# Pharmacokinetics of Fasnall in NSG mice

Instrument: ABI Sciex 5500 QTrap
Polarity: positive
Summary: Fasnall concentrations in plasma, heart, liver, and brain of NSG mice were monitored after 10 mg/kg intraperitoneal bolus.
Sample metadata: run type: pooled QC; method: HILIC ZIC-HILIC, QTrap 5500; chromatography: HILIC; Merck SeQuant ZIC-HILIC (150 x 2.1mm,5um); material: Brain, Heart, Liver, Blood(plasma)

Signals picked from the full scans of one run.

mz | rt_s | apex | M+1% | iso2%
456.800 | 256 | 7.0e3 | - | -
122.027 | 285 | 1.7e5 | - | -
122.027 | 338 | 3.2e5 | - | -
60.080 | 511 | 4.5e2 | - | -
60.080 | 640 | 1.9e6 | - | -
